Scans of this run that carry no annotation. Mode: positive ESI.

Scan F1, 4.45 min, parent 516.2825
  516.2805 100
  513.2739 5

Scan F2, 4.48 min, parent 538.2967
  538.2949 100
  535.7873 5
  535.2899 5
  177.1101 1
  164.9216 1
  133.0882 1
  112.9993 1
  89.0606 2

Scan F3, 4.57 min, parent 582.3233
  582.3198 100
  580.3127 5
  579.8173 3
  522.2668 4
  507.2685 3
  177.1089 3

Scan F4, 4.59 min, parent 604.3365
  604.3339 100
  601.8347 4
  144.0788 2

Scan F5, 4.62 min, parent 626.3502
  626.3475 14
  624.0340 27
  623.0311 100
  622.0275 4
  559.0184 4
  542.0062 2
  541.0048 10
  540.0089 3
  478.9918 4
  477.9934 3
  476.9958 2
  475.9941 1
  456.9908 2
  415.9741 1
  394.9771 1
  393.9720 1
  331.9582 1

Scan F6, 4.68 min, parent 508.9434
  507.3098 30
  479.2815 16
  478.2798 11
  347.2401 24
  346.2363 100
  177.1099 17
  133.0865 16

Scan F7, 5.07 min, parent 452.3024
  452.3002 100
  306.2393 9
  289.2356 19
  288.2330 43

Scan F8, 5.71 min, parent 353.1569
  353.1555 100
  254.2029 10
  245.1566 10
  239.1830 7
  227.1834 8
  213.1621 18
  211.1476 10
  199.1472 11
  193.1255 9
  185.1307 9
  183.1177 7
  161.1297 9
  159.1168 14
  157.0999 8
  156.9921 9
  147.1156 12
  145.1001 14
  143.0864 13
  133.1018 8
  119.0837 8
  107.0852 21
  105.0694 7

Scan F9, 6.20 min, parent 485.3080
  485.3090 100
  483.2805 6
  432.5403 3

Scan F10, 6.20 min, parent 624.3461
  622.0290 100
  558.0171 4
  541.0085 1
  540.0061 11
  477.9901 5
  475.9933 2
  455.9884 2
  449.2532 2
  415.9732 1
  413.9771 1
  393.9706 2
  331.9538 1
  273.2209 3
  256.2136 2
  255.2103 11

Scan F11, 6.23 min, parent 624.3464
  622.0289 100
  558.0165 4
  541.0088 2
  540.0067 13
  477.9887 5
  475.9943 3
  457.9865 1
  455.9872 2
  449.2533 2
  415.9716 2
  413.9767 2
  393.9703 3
  351.9593 1
  331.9536 2
  289.9439 1
  273.2209 4
  256.2139 3
  255.2109 17
  147.1163 1

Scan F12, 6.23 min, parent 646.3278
  646.3274 9
  644.3378 1
  644.0032 2
  512.2980 2
  511.3036 8
  472.3086 2
  471.2995 7
  470.2962 33
  469.2929 100
  453.3007 1
  452.2848 4
  451.2819 15
  433.2670 1
  199.0217 5
  179.0694 3

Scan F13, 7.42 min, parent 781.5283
  781.5281 100
  80.9490 2

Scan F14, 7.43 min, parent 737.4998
  737.5026 100
  137.0584 2
  123.0447 2

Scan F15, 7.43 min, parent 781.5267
  781.5295 100
  781.4553 4
  781.4073 3

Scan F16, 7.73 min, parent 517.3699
  517.3703 100
  447.2337 4
  446.2294 12
  345.2391 2
  344.2280 2
  343.2169 5
  181.0885 2

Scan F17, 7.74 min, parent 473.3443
  473.3444 100
  402.2678 1
  337.2085 2
  142.0374 2
  141.0389 2
  140.0366 31
  139.0771 2
  80.9461 2

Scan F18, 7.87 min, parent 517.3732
  517.3700 100
  479.1481 4
  368.3469 4
  345.2390 5
  343.2218 25

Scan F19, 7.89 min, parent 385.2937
  385.2922 100
  355.2152 10
  337.2035 4
  324.3247 5
  298.2822 13
  297.2798 40
  223.0638 4
  81.0709 4
  80.9467 4

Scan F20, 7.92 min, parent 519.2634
  519.2645 100
  517.3707 6
  517.3245 3
  449.1803 2
  447.2775 2
  433.1579 5
  345.2336 4
  344.2202 3
  343.2220 14
  164.9279 4
  80.9488 2

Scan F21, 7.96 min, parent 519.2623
  519.2646 100
  517.3649 7
  345.2398 5
  344.2217 3
  343.2243 14

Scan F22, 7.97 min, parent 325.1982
  325.1967 26
  187.2227 7
  186.2218 100
  184.2087 11
  80.9483 6

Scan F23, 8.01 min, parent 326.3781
  326.3770 100
  186.2226 23

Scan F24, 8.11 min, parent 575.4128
  575.4144 100
  573.3781 1
  343.2191 2

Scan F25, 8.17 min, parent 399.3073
  399.3084 100
  344.2228 3
  343.2204 14
  312.2972 10
  311.2939 45

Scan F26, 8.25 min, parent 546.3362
  509.2811 30
  488.3018 7
  487.3000 7
  432.2408 10
  431.2350 27
  393.1818 9
  376.1801 21
  375.1729 100
  320.1161 5
  319.1096 31
  263.0456 10
  123.0432 5
  80.9480 9

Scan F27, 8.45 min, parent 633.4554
  633.4542 100
  519.2592 12
  353.2650 5

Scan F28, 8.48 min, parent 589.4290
  589.4270 100
  587.5487 8
  519.2551 4
  256.8223 3
  198.8589 3

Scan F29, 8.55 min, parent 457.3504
  457.3496 100
  345.2370 5
  343.2219 15
  313.2074 3

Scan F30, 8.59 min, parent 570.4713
  570.4727 43
  568.4525 3
  537.3535 1
  369.3521 3
  368.3485 5
  313.2993 3
  312.2984 22
  311.2945 100
  217.1308 2
  216.1318 12
  215.1279 93
  209.0732 2
  181.0831 3
  125.0915 1
  123.1150 1
  102.0901 2
  80.9483 2

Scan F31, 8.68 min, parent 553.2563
  553.2566 100
  551.6305 36
  551.3575 2
  550.6293 65
  472.3613 2
  471.3645 2
  420.1861 2
  419.1891 5
  298.3464 5
  80.9475 4

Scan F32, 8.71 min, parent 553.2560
  553.2563 54
  551.6313 52
  551.3533 4
  550.6287 100
  419.1843 5
  298.3489 3
  177.0857 3

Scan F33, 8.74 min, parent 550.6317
  550.6296 100
  298.3445 4
  277.1797 2
  221.1522 2
  198.8624 3
  82.9439 2

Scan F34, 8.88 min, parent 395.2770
  395.2772 100
  347.1906 7
  313.1705 12
  307.1559 6
  243.0847 7
  229.1801 9
  209.0784 15
  201.1476 13
  199.0264 9
  199.0013 7
  197.0648 6
  189.0048 10
  184.9879 8
  181.0511 6
  177.0034 8
  174.9884 14
  173.0107 20
  170.9949 15
  167.0368 8
  158.9936 18
  156.9808 6
  116.9719 12

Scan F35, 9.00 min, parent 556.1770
  553.6356 8
  373.0972 11
  371.0999 14
  359.0211 8
  357.0650 18
  356.0748 38
  355.0702 100
  303.0189 9
  301.0606 14
  300.0628 12
  299.0628 64
  286.0055 8
  285.0069 42
  281.0489 25
  266.9991 34
  226.0451 9
  225.0424 49
  224.0661 23
  223.0631 73
  207.0313 15
  80.9467 12
  73.0474 9

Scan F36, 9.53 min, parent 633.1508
  633.1489 100
  631.4832 2
  373.0938 3
  361.0253 3
  360.0308 2
  358.0633 2
  357.0676 14
  356.0681 6
  355.0713 7
  343.0155 2
  301.0586 4
  300.0655 3
  299.0627 3
  287.0097 4
  285.0106 4
  283.0525 2
  281.0570 2
  268.9926 2
  225.0609 2
  224.0628 4
  223.0633 7
  197.0789 2

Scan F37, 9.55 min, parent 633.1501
  633.1501 100
  431.0897 2
  373.0941 2
  361.0270 2
  359.0277 2
  358.0677 5
  357.0692 12
  356.0717 4
  355.0672 6
  301.0578 3
  300.0613 2
  299.0566 2
  287.0085 2
  286.0099 2
  285.0100 4
  268.9940 2
  266.9983 2
  227.0385 2
  225.0429 3
  224.0655 3
  223.0637 6
  73.0464 3

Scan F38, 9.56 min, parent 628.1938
  429.0856 7
  373.0994 7
  372.1007 8
  371.1022 20
  359.0268 13
  357.0674 18
  356.0695 27
  355.0694 100
  341.0191 9
  301.0619 7
  300.0623 7
  299.0617 36
  286.0087 8
  285.0096 32
  281.0507 20
  266.9992 18
  225.0418 20
  224.0625 11
  223.0630 52
  207.0336 8
  149.0450 8
  73.0474 8

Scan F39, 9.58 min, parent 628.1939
  625.0372 7
  430.0923 7
  371.1004 11
  359.0285 14
  357.0703 22
  356.0713 25
  355.0691 100
  341.0189 11
  301.0614 6
  300.0613 11
  299.0623 29
  287.0074 6
  286.0125 8
  285.0082 34
  281.0500 28
  267.0009 21
  225.0430 20
  224.0677 9
  223.0633 51
  207.0322 9
  167.0551 7
  73.0481 13

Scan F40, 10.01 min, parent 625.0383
  623.0314 18
  622.0288 100
  558.0175 3
  541.0081 2
  540.0063 11
  477.9898 4
  475.9948 2
  455.9880 2
  415.9724 1
  413.9773 1
  393.9708 2
  331.9551 1

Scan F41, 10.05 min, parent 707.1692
  707.1682 100
  431.0894 2
  373.0934 2
  371.1028 2
  361.0263 4
  360.0278 2
  359.0246 2
  358.0677 2
  357.0689 8
  356.0730 5
  355.0702 7
  343.0162 2
  301.0589 3
  300.0613 3
  299.0646 3
  287.0090 2
  283.0502 2
  281.0482 2
  225.0537 2
  224.0652 3
  223.0625 5
  73.0457 2

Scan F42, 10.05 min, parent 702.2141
  430.0890 13
  429.0887 24
  373.0950 8
  372.1014 11
  371.1006 27
  360.0280 10
  359.0281 37
  357.0699 23
  356.0701 41
  355.0697 100
  342.0165 11
  341.0171 26
  299.0628 41
  297.0830 15
  285.0099 29
  281.0505 20
  266.9983 10
  225.0439 14
  224.0661 11
  223.0639 40
  167.0558 9
  149.0449 11

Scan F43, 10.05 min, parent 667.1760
  429.0898 21
  361.0278 17
  360.0303 28
  359.0289 100
  357.0674 10
  356.0732 11
  355.0684 34
  343.0109 11
  342.0172 14
  341.0173 51
  311.2970 17
  299.0615 19
  285.0112 20
  281.0499 11
  266.9971 13
  239.0929 33
  225.0422 32
  221.0825 18
  207.0302 9
  167.0577 10
  149.0448 31
  147.0642 11

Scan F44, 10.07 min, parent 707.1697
  707.1689 100
  431.0861 3
  373.1009 3
  371.0984 3
  361.0189 3
  360.0324 3
  359.0304 2
  358.0691 3
  357.0701 8
  356.0730 4
  355.0713 6
  341.0184 2
  301.0616 3
  300.0597 3
  299.0601 3
  287.0096 3
  281.0522 3
  267.0004 2
  225.0419 2
  224.0592 2
  223.0608 4
  73.0475 2

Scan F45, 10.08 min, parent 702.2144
  445.1208 8
  430.0914 12
  429.0895 19
  371.1022 24
  361.0283 9
  360.0303 13
  359.0286 36
  357.0687 15
  356.0722 40
  355.0702 100
  341.0188 19
  300.0623 12
  299.0621 44
  297.0818 9
  285.0086 28
  281.0505 18
  266.9996 14
  225.0425 15
  224.0674 8
  223.0636 34
  149.0446 9
  73.0466 9

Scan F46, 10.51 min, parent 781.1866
  781.1873 100
  430.0880 2
  373.1008 2
  372.1021 2
  371.0992 2
  361.0246 3
  360.0257 2
  359.0285 3
  358.0649 4
  357.0692 8
  356.0725 4
  355.0675 9
  343.0157 2
  342.0211 2
  341.0144 2
  301.0610 3
  299.0640 5
  286.0122 2
  285.0110 2
  267.9962 1
  226.0481 2
  223.0635 4

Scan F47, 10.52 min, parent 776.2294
  445.1180 8
  430.0906 11
  429.0875 25
  373.0953 7
  372.1014 11
  371.1007 34
  359.0269 28
  357.0687 22
  356.0698 37
  355.0683 100
  342.0191 8
  341.0171 15
  300.0608 12
  299.0613 34
  297.0818 15
  285.0090 16
  282.0519 8
  281.0512 20
  266.9987 11
  225.0426 8
  224.0668 7
  223.0637 35

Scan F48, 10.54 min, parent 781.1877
  781.1873 100
  431.0871 2
  373.0991 3
  372.1029 3
  361.0282 2
  360.0255 2
  359.0278 5
  357.0682 10
  356.0707 8
  355.0712 11
  342.0228 2
  341.0172 2
  301.0595 3
  300.0633 4
  299.0621 5
  286.0112 2
  285.0111 3
  282.0535 3
  281.0500 3
  225.0430 3
  223.0633 4
  149.0448 3

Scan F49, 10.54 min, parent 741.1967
  429.0857 10
  417.0330 9
  416.0336 11
  415.0354 25
  360.0303 15
  359.0282 42
  355.0696 23
  344.9781 13
  341.0158 26
  301.0588 11
  300.0622 25
  299.0620 100
  283.0458 8
  282.0524 11
  281.0510 51
  239.0948 23
  225.0432 19
  221.0843 19
  207.0313 11
  167.0547 17
  149.0445 40
  147.0656 13

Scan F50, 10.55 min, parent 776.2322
  431.0902 7
  430.0898 10
  429.0881 20
  373.0966 7
  372.1027 10
  371.1013 33
  360.0257 9
  359.0290 36
  357.0686 25
  356.0706 36
  355.0698 100
  341.0158 19
  300.0615 8
  299.0621 43
  297.0824 12
  285.0095 18
  282.0495 10
  281.0508 17
  266.9990 7
  225.0490 8
  224.0657 7
  223.0631 22

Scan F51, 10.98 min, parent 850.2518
  445.1198 17
  431.0888 9
  430.0862 7
  429.0902 18
  415.0339 6
  373.0993 9
  372.1002 15
  371.1013 42
  361.0291 7
  360.0301 9
  359.0264 24
  358.0670 6
  357.0673 19
  356.0703 36
  355.0707 100
  341.0187 15
  299.0622 33
  297.0811 13
  285.0092 16
  281.0499 16
  267.0004 10
  223.0635 24

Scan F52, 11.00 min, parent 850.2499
  445.1182 12
  430.0901 11
  429.0880 23
  373.0940 8
  372.1012 11
  371.1010 29
  360.0287 8
  359.0283 23
  357.0680 20
  356.0697 37
  355.0685 100
  342.0210 7
  341.0170 17
  299.0609 27
  297.0839 8
  285.0095 16
  281.0503 18
  266.9991 13
  225.0430 12
  223.0638 21
  149.0448 8
  73.0468 6

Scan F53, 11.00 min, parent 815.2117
  430.0857 5
  429.0890 6
  415.0328 14
  359.0274 25
  357.0674 18
  356.0707 31
  355.0703 100
  344.9780 7
  341.0185 8
  301.0593 6
  300.0614 19
  299.0624 50
  285.0121 15
  283.0497 6
  281.0505 25
  239.0935 34
  225.0444 13
  222.0823 5
  221.0835 15
  167.0547 12
  149.0433 27
  147.0654 11

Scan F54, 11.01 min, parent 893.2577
  445.1179 6
  430.0875 12
  429.0871 26
  415.0389 10
  371.1004 27
  360.0295 9
  359.0277 28
  357.0691 17
  356.0711 28
  355.0693 100
  342.0190 8
  341.0160 14
  300.0650 11
  299.0620 25
  285.0122 14
  281.0513 12
  239.0951 14
  223.0642 21
  221.0845 7
  149.0434 9
  147.0668 7
  73.0481 7

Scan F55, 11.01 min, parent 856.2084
  856.2065 100
  447.1187 4
  433.0869 5
  374.1041 7
  372.1075 5
  371.0988 10
  361.0270 9
  360.0216 6
  359.0252 6
  358.0688 12
  357.0690 24
  356.0695 32
  355.0672 24
  343.0184 8
  301.0576 8
  299.0626 20
  286.0178 5
  225.0605 4
  225.0378 7
  223.0607 10
  211.0921 4
  209.0778 4

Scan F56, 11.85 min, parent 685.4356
  685.4354 100

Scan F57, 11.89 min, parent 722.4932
  687.4353 1
  686.4388 30
  685.4351 100
  664.4568 4
  663.4518 5
  608.3954 3
  607.3914 9
  552.3320 3
  551.3286 11
  496.2714 3
  495.2670 7
  439.2011 2

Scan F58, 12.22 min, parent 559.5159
  559.5175 100
  557.4219 3
  323.1395 2
  313.1596 3
  311.1418 3
  309.1695 3
  284.8177 3
  259.0826 3
  253.1405 3
  237.1082 5
  235.1324 5
  223.0924 8
  197.0802 3
  195.0975 3
  179.0667 4
  123.0412 8
  80.0242 3

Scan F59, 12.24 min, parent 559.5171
  559.5179 100
  557.4800 3
  557.4324 3
  557.3615 4
  557.2754 3
  323.1544 3
  313.1649 3
  311.1481 4
  295.1488 3
  267.1204 3
  263.1494 3
  253.1402 4
  237.1100 5
  223.0934 4
  211.0919 3
  195.0989 6
  193.0820 7
  181.0819 6
  123.0409 15
  107.9658 3

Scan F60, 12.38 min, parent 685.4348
  685.4384 100
  683.6410 7
  683.4311 7
  417.2190 5
  397.1834 6
  365.1535 5
  357.1647 5
  341.1578 8
  329.1550 7
  321.1631 5
  313.1606 7
  311.1427 6
  307.1545 5
  271.1195 6
  265.1021 8
  255.1225 7
  251.1262 6
  251.0892 7
  197.0759 11
  181.0841 6
  137.0594 12
  123.0398 15

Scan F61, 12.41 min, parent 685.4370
  685.4355 100
  683.6277 6
  683.5594 6
  683.4135 5
  683.3398 7
  515.2304 7
  329.1551 9
  325.1639 5
  283.1129 9
  281.1331 6
  271.1187 8
  267.1129 8
  255.1210 9
  253.1415 6
  253.1044 6
  237.1134 10
  231.0603 5
  209.0809 6
  197.0749 7
  193.0830 7
  181.0839 12
  123.0413 10

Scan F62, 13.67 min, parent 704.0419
  645.0135 19
  644.0105 100
  622.0296 5
  602.0255 4

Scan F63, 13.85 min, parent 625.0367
  623.0314 17
  622.0286 100
  558.0175 3
  541.0086 1
  540.0063 11
  477.9901 4
  475.9940 2
  455.9872 2
  415.9728 2
  413.9782 1
  393.9711 2
  351.9602 1
  331.9535 1

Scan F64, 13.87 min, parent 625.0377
  623.0316 18
  622.0289 100
  558.0172 4
  541.0080 2
  540.0060 12
  477.9904 5
  475.9940 3
  455.9883 2
  415.9728 1
  413.9774 2
  393.9713 3
  351.9607 1
  331.9535 2

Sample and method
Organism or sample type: Homo sapiens
Mass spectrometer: maXis
Preparation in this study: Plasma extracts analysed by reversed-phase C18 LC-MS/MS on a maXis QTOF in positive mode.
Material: blood plasma
Method: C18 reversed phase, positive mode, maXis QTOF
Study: ONR - Human-Plasma - QTOF
Repository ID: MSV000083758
